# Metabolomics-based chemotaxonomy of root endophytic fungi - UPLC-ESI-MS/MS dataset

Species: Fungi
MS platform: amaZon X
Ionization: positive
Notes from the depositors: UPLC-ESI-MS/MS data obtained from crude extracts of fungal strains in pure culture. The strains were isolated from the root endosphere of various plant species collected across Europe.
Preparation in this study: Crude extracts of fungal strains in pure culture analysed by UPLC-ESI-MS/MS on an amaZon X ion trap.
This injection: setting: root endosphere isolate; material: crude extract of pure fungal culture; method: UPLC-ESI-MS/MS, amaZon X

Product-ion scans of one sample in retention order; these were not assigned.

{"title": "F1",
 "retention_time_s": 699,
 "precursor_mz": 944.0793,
 "Mz": [297.0180,310.9700,397.0104,411.0262,412.0079,425.1292,453.0439,469.0672,470.0045,483.0518,484.0430,485.0144,497.0495,498.0156,513.0599,523.1293,537.1163,555.0922,569.1079,655.2364,669.2305,670.2029,769.2867,783.3005,831.2404,925.4108,926.4005,927.3978],
 "height": [15,3,6,63,11,5,6,19,3,100,32,5,19,5,6,2,5,15,5,4,13,5,3,6,3,18,12,5]}

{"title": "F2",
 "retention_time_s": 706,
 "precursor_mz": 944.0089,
 "Mz": [296.9891,310.9872,311.9252,397.0576,410.9944,411.9846,425.0253,426.0286,438.9909,453.0584,467.0410,468.9998,470.0452,483.0140,484.0311,484.9642,497.0664,498.0632,499.0591,513.0673,527.0848,555.1204,569.1091,655.2681,669.2108,769.3215,925.4352,926.3840],
 "height": [10,19,4,7,48,12,52,9,2,5,3,66,16,100,31,4,17,8,3,6,4,10,6,3,4,4,27,15]}

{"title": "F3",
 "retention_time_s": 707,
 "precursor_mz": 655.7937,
 "Mz": [206.1780,268.1160,316.8654,354.8348,375.0654,376.0447,377.1841,379.0846,393.1102,398.1122,414.8668,418.9283,441.1782,482.9283,489.0427,489.4310,529.4597,571.9282,613.9279,618.4284,620.3697,625.3969,636.3024,637.1866,637.5543,638.2938,638.6807,639.1417],
 "height": [16,16,18,25,100,33,100,20,79,25,20,16,15,23,16,19,15,17,21,17,20,15,65,23,28,22,30,20]}

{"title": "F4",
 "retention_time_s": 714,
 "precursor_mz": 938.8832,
 "Mz": [269.9345,270.3187,270.7067,270.8918,370.1252,396.9558,425.0531,454.8062,455.5575,483.0926,496.6854,497.0122,497.9443,511.0020,515.0897,539.0751,551.2284,560.8608,562.0627,729.0978,745.2096,793.1465,885.1467,885.3876,886.2108,918.5685,919.3049,936.6807],
 "height": [14,21,17,16,24,18,14,13,12,100,22,84,12,35,25,18,11,13,11,25,13,14,18,19,21,11,15,35]}

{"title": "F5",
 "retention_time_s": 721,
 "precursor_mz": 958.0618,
 "Mz": [296.9534,310.9778,311.9741,411.0094,411.9872,425.0181,426.0904,453.0069,483.0388,484.0692,484.9799,497.0735,498.0620,499.0840,513.0894,527.0938,528.0748,555.0518,556.1182,569.0829,570.1099,669.2371,683.2188,684.2575,783.2834,939.4128,940.4301,941.4596],
 "height": [12,17,4,36,7,59,13,3,100,27,5,73,27,4,4,5,2,8,2,7,3,6,4,2,5,21,14,3]}

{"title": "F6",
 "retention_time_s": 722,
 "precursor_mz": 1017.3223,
 "Mz": [370.8192,383.7827,384.0775,384.6628,497.0312,498.0677,498.9501,511.0545,512.0166,514.7034,515.0587,588.1536,688.8873,802.8600,803.0775,899.1782,899.3719,900.2713,915.6460,915.8717,916.1118,916.4888,916.8646,917.1482,917.3969,917.6883,918.0306,999.5045],
 "height": [6,5,7,8,100,21,4,44,10,5,13,4,6,5,6,12,13,9,8,8,10,18,39,36,8,7,7,6]}

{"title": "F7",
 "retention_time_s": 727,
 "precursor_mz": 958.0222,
 "Mz": [296.9797,310.9676,311.9391,411.0091,411.9762,425.0283,426.0480,452.9984,467.0211,483.0348,484.0385,485.0835,497.0432,498.0873,499.1207,512.9927,527.0691,555.0677,569.0968,669.1879,783.2934,939.4276,940.4100,941.4521],
 "height": [4,13,4,29,4,54,13,5,3,100,26,4,57,17,3,2,3,4,8,7,4,18,11,3]}

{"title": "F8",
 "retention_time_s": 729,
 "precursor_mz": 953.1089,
 "Mz": [270.8886,300.8383,354.9825,383.1326,384.9291,415.1155,455.8976,469.0043,495.9033,496.3061,497.0410,498.0875,511.0194,528.7252,551.0701,578.1782,588.2103,588.4131,689.1295,802.6495,802.9265,803.1181,816.4075,898.6878,899.2796,915.4606,915.6501,916.7513],
 "height": [7,10,9,8,13,8,6,9,8,6,100,18,57,12,5,8,9,10,6,8,6,10,8,7,22,10,6,10]}

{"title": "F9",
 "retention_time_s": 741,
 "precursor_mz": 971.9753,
 "Mz": [311.0051,312.0029,425.0065,426.0263,427.0789,467.0308,497.0627,498.0370,499.0365,527.0762,551.1314,569.0933,570.0581,683.1880,953.4341,954.4661,955.4897],
 "height": [14,5,57,9,2,6,100,27,4,5,2,7,2,6,12,8,2]}

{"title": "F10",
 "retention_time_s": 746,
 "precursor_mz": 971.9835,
 "Mz": [310.9819,312.0192,425.0234,426.0041,427.0107,467.0515,495.1270,497.0736,498.0712,499.0477,527.1076,569.0938,570.1826,683.2314,684.1924,797.3563,953.4462,954.4500,955.3900],
 "height": [15,3,61,14,2,4,2,100,26,3,5,11,3,7,3,5,13,9,2]}

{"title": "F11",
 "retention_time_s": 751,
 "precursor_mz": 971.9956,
 "Mz": [310.9616,312.0135,425.0110,426.0287,426.9830,467.0268,495.0244,497.0552,498.0681,499.0793,527.1024,569.1046,570.1182,683.2289,797.3116,798.3304,953.4620,954.3983],
 "height": [16,3,68,12,2,3,2,100,25,5,5,11,3,7,3,3,13,7]}

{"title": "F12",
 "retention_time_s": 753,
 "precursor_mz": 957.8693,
 "Mz": [296.9361,310.9904,312.0220,411.0115,412.0197,425.0211,425.9916,467.0450,481.0851,482.0789,483.0446,484.0439,497.0581,498.0637,499.0692,527.0199,553.0940,554.0923,555.1082,569.1135,667.1801,669.2892,683.2634,783.3044,939.3985,940.4415,954.5735,955.4678],
 "height": [5,17,4,15,3,52,9,2,14,5,71,15,100,25,5,3,6,3,5,7,3,5,3,3,14,10,4,88]}

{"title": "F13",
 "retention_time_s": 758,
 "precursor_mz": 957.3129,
 "Mz": [296.9200,310.9736,311.8636,411.0078,425.0229,426.0076,453.0273,481.0577,482.0935,483.0528,484.0565,485.1416,497.0656,498.0837,499.0909,511.0468,553.1265,554.0936,555.1108,569.1451,667.2130,669.1937,783.3217,937.4074,938.4284,939.4180,940.3684,955.4410],
 "height": [3,17,3,15,41,7,3,22,8,54,20,3,99,31,3,3,15,5,5,9,6,6,5,16,8,13,6,100]}

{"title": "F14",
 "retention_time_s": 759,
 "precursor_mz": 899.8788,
 "Mz": [292.8659,310.9653,352.9664,362.9283,364.3673,424.9705,426.0473,469.0830,483.0717,497.0280,498.0510,499.0584,599.1163,617.3032,627.1475,641.3655,658.0536,683.9594,690.1158,691.6783,749.5533,776.4593,781.2115,824.9926,881.3674,882.3865,883.3972,898.0712],
 "height": [3,11,9,3,3,36,11,3,6,100,30,6,5,3,3,3,4,4,5,5,5,3,3,3,7,3,4,4]}

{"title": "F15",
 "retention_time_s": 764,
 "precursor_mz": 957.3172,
 "Mz": [296.9555,311.0048,411.0204,425.0246,425.9925,467.0707,468.0859,481.0411,483.0358,484.0939,497.0800,498.0312,511.1187,512.0714,527.0941,535.1470,536.1094,553.1425,554.1359,555.1143,569.0914,667.2390,669.2323,937.4229,938.4478,939.4694,940.4104,955.4772],
 "height": [3,11,14,29,6,11,4,4,42,7,27,6,14,6,3,6,3,28,11,6,3,6,3,12,8,12,7,100]}

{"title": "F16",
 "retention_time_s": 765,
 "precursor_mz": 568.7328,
 "Mz": [194.9775,254.9094,311.1710,315.0659,334.9411,341.1507,342.1183,378.1004,383.0218,387.0826,388.0359,389.0897,390.9070,415.0423,427.9603,429.3031,432.9052,439.0691,445.8344,448.9931,459.1789,492.2198,507.1612,509.1224,549.0817,550.8810,552.9298,555.0913],
 "height": [12,11,38,14,14,75,27,13,15,100,69,13,17,11,13,11,12,10,15,20,17,13,19,15,17,33,15,25]}

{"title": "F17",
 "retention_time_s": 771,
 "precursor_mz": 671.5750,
 "Mz": [300.9886,319.0370,363.0336,373.0204,373.9845,375.0426,376.0755,392.9810,446.1830,528.9923,547.2363,553.7423,559.3305,571.2314,581.3220,589.7706,611.3924,612.4059,633.4363,634.0880,634.3769,635.4319,647.3970,652.4780,652.8663,653.3068,654.3669,655.2617],
 "height": [19,88,12,21,12,100,36,15,16,11,21,18,14,20,33,12,32,14,39,17,78,27,13,17,13,84,45,27]}

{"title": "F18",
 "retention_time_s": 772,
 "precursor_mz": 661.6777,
 "Mz": [295.8654,311.0843,347.1964,351.1076,376.9905,395.1157,409.2093,436.1091,455.0688,489.1581,495.1059,503.1100,551.1891,557.1414,581.2097,597.2914,601.3820,607.2389,616.4473,617.3210,618.1937,625.1805,627.2133,642.4953,643.3065,643.5802,643.9572,644.3196],
 "height": [35,34,34,50,34,35,34,49,33,45,95,50,100,39,34,36,79,87,41,53,33,41,57,46,61,48,37,33]}

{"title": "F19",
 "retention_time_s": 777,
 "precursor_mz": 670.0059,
 "Mz": [317.0520,317.9804,319.1135,355.0626,373.0490,374.0660,375.0253,376.0373,389.0845,390.8425,391.1396,415.8032,487.1156,522.2098,569.1899,586.9725,587.7542,589.0349,605.2560,622.4307,624.2498,632.4069,633.3831,634.3236,635.4439,651.3243,652.3936,653.4490],
 "height": [100,25,5,4,66,15,9,4,5,3,9,4,3,4,5,4,4,7,5,5,5,3,14,5,4,13,4,6]}

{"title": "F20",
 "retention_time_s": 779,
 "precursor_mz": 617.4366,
 "Mz": [269.0217,279.9594,299.2740,318.0483,320.0398,335.0009,336.0103,337.8655,436.1781,441.2406,452.9280,455.0217,456.0533,469.1076,477.1465,486.1154,487.2415,489.2813,499.2304,507.0554,519.3127,533.1467,585.2682,586.2451,596.3975,598.2782,599.3095,600.0863],
 "height": [15,16,13,24,13,94,100,19,17,15,13,15,26,15,15,20,34,28,25,20,18,21,23,15,16,44,38,13]}

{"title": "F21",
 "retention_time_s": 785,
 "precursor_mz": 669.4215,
 "Mz": [282.2734,283.0131,284.1830,309.0887,310.1394,311.1070,317.0291,317.9888,318.9056,319.1340,351.0224,373.0270,374.0070,382.8684,390.9661,496.1068,540.8971,547.1818,587.1755,591.3031,611.4905,631.3065,633.3702,634.3765,649.2954,652.5117,653.2872,667.4106],
 "height": [4,9,9,10,12,4,100,9,5,3,2,82,20,3,3,3,3,3,4,2,2,5,11,4,4,3,6,16]}

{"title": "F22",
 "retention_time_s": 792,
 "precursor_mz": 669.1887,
 "Mz": [267.0529,283.0830,284.2020,310.1134,314.1483,317.0327,318.1068,319.0468,354.3363,355.0642,373.0582,374.0813,374.9579,388.9084,390.9542,414.9286,462.9450,597.1713,604.2968,607.2921,609.3499,622.2189,631.3144,633.4030,649.2481,650.3041,651.3009,667.3931],
 "height": [3,6,3,4,3,100,15,4,4,3,95,13,7,3,4,3,6,3,4,5,3,4,10,7,3,5,8,9]}

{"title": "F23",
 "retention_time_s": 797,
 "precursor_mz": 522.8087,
 "Mz": [268.2259,270.1854,271.1652,272.1580,296.1454,297.1687,298.2003,299.2347],
 "height": [4,83,15,3,5,3,100,24]}

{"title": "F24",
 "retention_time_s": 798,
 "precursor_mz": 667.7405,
 "Mz": [283.1592,311.1213,317.0480,317.9756,352.9651,373.0462,373.9175,374.1857,382.9284,387.1151,388.9145,394.9282,397.0773,409.0228,410.1301,419.0444,457.1155,475.1165,513.2218,530.3978,587.2596,604.2631,605.3655,631.4784,632.3898,633.3812,650.0304,651.2963],
 "height": [16,15,35,14,7,36,11,6,5,7,7,5,8,5,16,7,5,6,6,6,6,7,8,9,7,100,5,6]}

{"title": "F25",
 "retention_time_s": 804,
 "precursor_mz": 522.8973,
 "Mz": [164.9909,198.8651,209.0843,220.9596,255.0220,270.2509,271.1485,282.9284,297.1467,297.8366,298.1443,299.1962,312.3617,351.0220,411.1468,439.1842,443.7060,458.9623,462.0216,463.1156,475.1156,477.1469,488.0841,491.2092,504.2095,505.1797,506.0913,507.8969],
 "height": [3,3,6,3,6,65,31,4,3,3,100,28,5,4,3,5,3,6,3,7,5,4,6,3,9,7,18,3]}

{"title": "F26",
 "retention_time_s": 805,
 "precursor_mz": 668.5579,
 "Mz": [283.1078,284.1323,311.1677,312.1114,315.0219,317.0353,317.9996,342.9362,350.8037,356.9597,368.8055,373.0233,374.0325,375.1783,386.9758,523.1780,557.1630,566.7153,593.3030,607.3342,622.2562,631.3546,632.3647,633.2834,633.5209,649.5555,650.6146,651.2991],
 "height": [77,39,100,10,6,32,18,9,7,6,7,35,8,7,7,6,9,11,9,6,12,21,9,9,8,6,8,9]}

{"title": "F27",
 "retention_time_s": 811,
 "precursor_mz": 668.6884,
 "Mz": [259.0222,283.1767,311.1459,312.1085,316.9329,319.2160,335.0924,359.0750,373.0269,375.0162,378.9906,386.4279,388.8654,413.0438,469.2030,497.0421,577.4611,585.1752,587.1296,588.2063,590.2720,600.3031,615.1155,630.9711,632.2485,634.4227,637.2096,650.4700],
 "height": [32,100,63,73,58,34,31,45,37,30,26,27,38,34,26,29,26,84,33,30,57,28,33,40,37,27,31,44]}

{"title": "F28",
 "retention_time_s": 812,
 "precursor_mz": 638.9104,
 "Mz": [204.8033,241.0531,282.9179,283.1783,284.0450,311.1154,328.9533,356.9705,398.9275,404.1407,427.1436,496.1469,518.2408,545.2119,555.1780,556.0999,557.4664,570.3583,577.3729,579.4496,581.1531,596.5509,603.1528,603.3774,612.2411,612.4331,619.3201,620.3876],
 "height": [30,31,58,98,30,100,64,43,32,37,42,32,38,28,80,33,30,31,47,62,35,79,47,36,29,30,57,57]}

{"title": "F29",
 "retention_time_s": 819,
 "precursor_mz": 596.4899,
 "Mz": [216.9216,242.0220,270.1163,278.9904,284.9963,311.0603,312.1288,317.0821,317.7146,326.8991,329.0228,340.1548,342.2404,383.0546,395.1472,434.0222,447.2406,462.9905,478.0302,506.5113,512.9907,523.2690,525.4907,535.3029,553.1800,559.3346,560.2771,577.3655],
 "height": [52,34,30,45,39,100,76,84,32,39,61,46,31,55,62,41,44,58,43,53,32,30,35,41,47,53,40,41]}

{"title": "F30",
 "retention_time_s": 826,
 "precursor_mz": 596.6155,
 "Mz": [247.1780,249.0845,311.0843,314.7725,316.9625,318.9443,327.0273,331.0569,343.0845,377.0532,380.2406,382.9923,429.1743,449.0215,498.1169,507.1164,510.2419,523.2942,529.3032,536.8967,549.2445,549.7056,551.0314,551.5251,561.1205,577.0529,578.4818,579.2210],
 "height": [64,85,73,55,69,87,100,61,65,94,86,91,87,52,47,70,98,62,57,67,55,88,45,53,80,66,100,70]}

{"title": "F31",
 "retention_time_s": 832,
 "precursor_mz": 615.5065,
 "Mz": [188.9904,314.0843,316.0218,333.1005,335.0260,352.1173,361.0409,375.0900,414.9863,415.2948,415.9855,438.8969,481.3971,500.1962,502.0217,515.2183,554.1995,557.2494,558.2936,559.3042,568.2721,569.2094,570.3308,571.2158,596.3328,597.2490,599.1980,599.6118],
 "height": [19,21,24,58,52,21,25,13,20,19,13,36,15,14,19,23,31,100,28,12,14,13,13,18,17,62,15,19]}

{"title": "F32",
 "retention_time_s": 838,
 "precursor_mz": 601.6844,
 "Mz": [176.9280,236.1286,279.9911,287.0220,304.9590,311.1155,311.9904,322.1469,330.0660,331.1780,369.3408,389.0485,390.8967,416.1779,449.2097,458.0533,473.1780,475.1337,483.1471,501.3029,503.1780,519.0844,521.1071,533.2722,543.3242,557.4904,582.2617,583.9630],
 "height": [23,40,27,32,39,44,24,25,31,33,56,51,44,33,27,30,100,27,52,37,43,29,54,27,48,43,84,27]}

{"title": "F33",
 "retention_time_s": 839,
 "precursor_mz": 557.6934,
 "Mz": [246.8974,269.0528,272.9925,276.8974,278.7469,300.0233,316.9285,338.1774,339.9912,348.0527,356.1781,356.7422,385.1452,451.1779,465.2106,490.0849,498.1775,501.2094,509.2720,513.2569,528.0533,538.3911,539.3028,539.5646,540.2095,541.4594,553.2717,555.1912],
 "height": [36,20,28,27,34,18,23,18,23,22,34,19,66,29,28,48,19,39,29,61,29,50,54,18,19,42,27,100]}

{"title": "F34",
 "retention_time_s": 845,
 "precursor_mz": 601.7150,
 "Mz": [177.0274,236.0220,245.9281,264.9905,289.7407,353.9904,375.3029,398.9824,415.2752,445.0846,457.2092,487.0932,490.1155,496.9947,508.3032,521.1155,540.1676,541.2128,544.0526,554.1780,555.0847,568.1481,582.5123,582.7468,583.2740,584.2301,584.5813,585.1167],
 "height": [42,41,25,29,75,46,52,26,27,49,61,38,77,37,50,31,68,33,28,43,34,41,29,78,37,100,36,60]}

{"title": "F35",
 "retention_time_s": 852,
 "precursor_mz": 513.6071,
 "Mz": [224.1155,232.0853,233.9588,242.9915,315.9906,325.1807,326.9586,327.9284,331.0529,359.1125,376.9865,422.1502,432.9276,445.0842,466.9911,468.2757,471.0866,479.2090,481.3029,492.2209,495.3127,497.2428],
 "height": [22,23,25,28,63,33,7,34,14,5,5,19,27,29,28,100,28,20,20,12,2,33]}

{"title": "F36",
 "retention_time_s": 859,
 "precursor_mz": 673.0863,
 "Mz": [206.9282,335.0013,370.9619,373.0189,374.9591,377.0840,388.9588,391.0372,392.0479,403.0224,417.0841,474.0227,502.2030,515.2719,531.1360,551.1473,555.3821,570.3974,585.3978,593.2455,600.5237,627.3622,628.3517,635.1167,643.3134,653.2408,655.7410,671.3326],
 "height": [12,26,19,9,14,8,16,100,34,12,11,10,8,10,10,14,31,12,14,9,18,28,23,11,9,9,15,17]}

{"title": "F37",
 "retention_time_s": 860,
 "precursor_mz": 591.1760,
 "Mz": [232.8345,254.9278,265.0540,317.0843,319.0842,324.2404,331.0843,334.2415,336.0218,349.0797,354.1468,359.0841,385.0843,395.0842,403.0533,414.0219,427.4012,431.2407,447.1781,452.9853,465.3658,501.2411,533.2404,561.3655,572.3623,573.1713,574.3439,589.3428],
 "height": [55,22,23,44,21,23,47,51,61,48,69,22,29,37,52,31,54,50,27,22,20,30,34,21,49,97,33,100]}

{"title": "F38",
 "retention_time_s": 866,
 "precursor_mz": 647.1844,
 "Mz": [211.0849,224.9906,283.1070,311.0844,333.1141,335.2732,349.0537,376.1695,386.8983,391.0156,392.0580,464.0221,475.1980,491.0798,499.3342,503.2403,507.2519,508.3660,529.2104,533.2336,564.2719,565.1831,566.2760,602.3329,609.5122,629.5540,630.3561,645.4199],
 "height": [15,12,12,15,11,16,34,13,12,20,21,13,17,10,17,8,11,9,10,9,10,100,66,21,14,23,12,30]}

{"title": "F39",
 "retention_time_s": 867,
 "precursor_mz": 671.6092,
 "Mz": [250.9904,313.1155,324.3342,332.0533,335.0327,337.0999,361.0532,368.9904,372.0852,372.9549,391.0293,413.4354,418.9296,498.1469,519.2721,531.2983,532.6780,533.1081,537.2654,563.4557,585.1466,603.3036,616.2451,626.3378,635.2231,637.2719,643.3345,653.4304],
 "height": [26,32,35,25,85,40,27,34,26,31,100,52,32,31,37,28,26,69,34,40,29,24,74,23,40,27,22,35]}

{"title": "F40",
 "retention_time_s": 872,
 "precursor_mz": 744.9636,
 "Mz": [552.2017,606.8665,607.3291,608.2412,610.3342,662.7182,662.9517,663.3708,664.3609,665.3593,666.6382,707.4611],
 "height": [3,4,21,7,2,2,2,100,73,19,2,2]}

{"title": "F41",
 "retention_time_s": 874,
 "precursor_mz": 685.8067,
 "Mz": [309.0845,313.0215,327.1467,340.3342,391.0844,404.8092,405.0443,406.9906,428.4015,442.9713,458.9905,488.2091,493.2536,509.5237,515.1467,529.1902,530.1781,571.2434,597.1783,605.1579,619.0536,639.2408,652.2424,666.2404,667.3194,668.3344,669.4156,683.3201],
 "height": [9,5,6,12,14,14,10,8,5,8,6,5,12,12,100,6,8,5,8,8,7,15,23,6,10,13,8,7]}

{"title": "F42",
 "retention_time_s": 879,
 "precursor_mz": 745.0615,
 "Mz": [495.0531,606.9634,607.2589,608.2957,609.2222,610.3650,662.8715,663.0750,663.4266,664.3622,665.3558,666.3232,675.3102,676.1473,685.3746],
 "height": [3,5,20,33,4,2,3,13,78,100,30,4,9,4,8]}

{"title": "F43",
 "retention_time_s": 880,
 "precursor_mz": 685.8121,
 "Mz": [237.1153,300.2408,373.0235,373.2473,382.9623,405.0288,407.2094,415.2087,425.9594,428.0294,497.0217,509.1034,511.1592,515.2045,530.9988,596.6892,599.3029,601.1129,616.3660,629.2518,649.7095,653.3035,654.3674,657.2410,667.3038,668.2408,669.0553,683.4436],
 "height": [9,16,26,16,16,47,10,11,22,63,12,10,22,100,11,28,11,21,19,14,10,13,15,28,10,15,41,70]}

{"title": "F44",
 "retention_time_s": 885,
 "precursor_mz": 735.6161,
 "Mz": [219.0218,227.1151,384.8032,407.8643,418.9890,423.0526,438.9595,453.0541,509.0844,513.1471,533.0849,536.1209,567.2206,578.1475,616.4451,641.2732,649.4272,653.3988,653.8987,654.1678,655.3847,656.3575,681.6469,686.3661,699.4595,706.7429,717.3969,733.5402],
 "height": [26,20,34,12,12,20,32,26,30,31,10,18,22,11,5,42,10,47,19,59,44,30,30,5,20,29,9,100]}

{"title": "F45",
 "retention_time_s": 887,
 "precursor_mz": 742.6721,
 "Mz": [552.2644,607.3215,608.3734,663.3287,663.8802,664.2811,664.4166],
 "height": [2,10,11,100,7,26,4]}

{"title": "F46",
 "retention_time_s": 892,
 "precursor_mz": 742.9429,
 "Mz": [405.9281,431.0853,452.9270,495.9907,605.3031,607.4409,608.3419,657.2759,662.4908,663.3678,664.0867,664.3636,665.2764,670.8046,705.3861,723.5001,724.4589,741.1133],
 "height": [4,4,3,2,5,5,11,5,3,100,9,37,5,2,5,5,2,15]}

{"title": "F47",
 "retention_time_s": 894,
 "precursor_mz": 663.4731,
 "Mz": [227.1077,254.9364,288.1154,293.0914,350.8972,354.0217,430.0623,481.1003,489.0228,495.0670,496.1055,525.7091,543.3040,551.1803,552.1673,563.2982,582.0531,607.2185,607.4464,608.3469,622.1779,623.3344,626.4309,635.2404,644.4907,647.3331,661.4218,661.6554],
 "height": [17,7,6,6,10,10,9,7,9,33,6,5,8,93,65,17,6,100,18,23,9,10,6,7,5,10,11,7]}

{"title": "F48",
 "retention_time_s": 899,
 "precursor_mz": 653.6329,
 "Mz": [227.0215,254.9281,290.9593,311.1161,317.0111,319.1393,370.0845,373.1342,374.0621,375.1099,430.8031,446.8969,454.9282,463.0216,486.3026,498.0531,510.2098,554.2408,569.1183,573.3387,574.3030,589.3656,607.2677,609.2881,615.3977,619.3187,628.3344,635.3978],
 "height": [7,10,8,7,100,25,8,14,5,6,5,13,14,6,5,5,7,5,7,6,10,7,12,11,5,15,5,11]}

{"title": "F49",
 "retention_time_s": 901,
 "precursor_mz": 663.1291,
 "Mz": [227.1406,277.0236,376.8030,379.0023,389.0216,448.1470,480.9444,489.1244,495.0295,521.1483,522.2639,525.0844,534.0847,543.2096,549.1010,551.0593,551.5912,579.2693,581.0530,587.4169,605.2748,607.2510,607.4427,608.3221,608.5266,620.3420,629.4223,661.4178],
 "height": [24,27,18,23,26,18,33,20,28,26,18,20,33,17,32,73,27,50,25,38,23,100,27,19,17,23,18,82]}

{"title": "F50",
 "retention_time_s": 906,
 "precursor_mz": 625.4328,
 "Mz": [283.0532,294.2094,302.8343,317.0270,330.9756,347.1469,349.0769,368.1089,373.1780,384.9908,391.1155,425.0760,426.0474,452.8971,464.2718,489.0529,519.3282,519.4926,530.2719,537.3656,541.3156,566.2720,567.2092,580.2764,607.1409,608.2722,623.4026,623.7256],
 "height": [8,11,14,22,16,13,8,10,7,9,12,41,22,11,12,9,13,12,10,8,11,7,10,13,13,19,100,32]}

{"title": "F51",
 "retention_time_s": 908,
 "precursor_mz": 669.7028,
 "Mz": [201.8657,270.8660,330.8348,331.2271,333.0170,385.1493,389.0052,389.7719,391.2719,397.2090,404.2404,406.9906,435.9904,462.8658,470.0529,482.0844,539.2408,557.0841,559.0844,584.2094,586.1023,589.2095,608.1172,624.2430,624.9910,625.3167,637.2410,651.3657],
 "height": [45,24,28,58,85,25,100,32,71,24,31,75,54,36,53,35,35,75,77,30,83,56,39,53,26,60,33,26]}
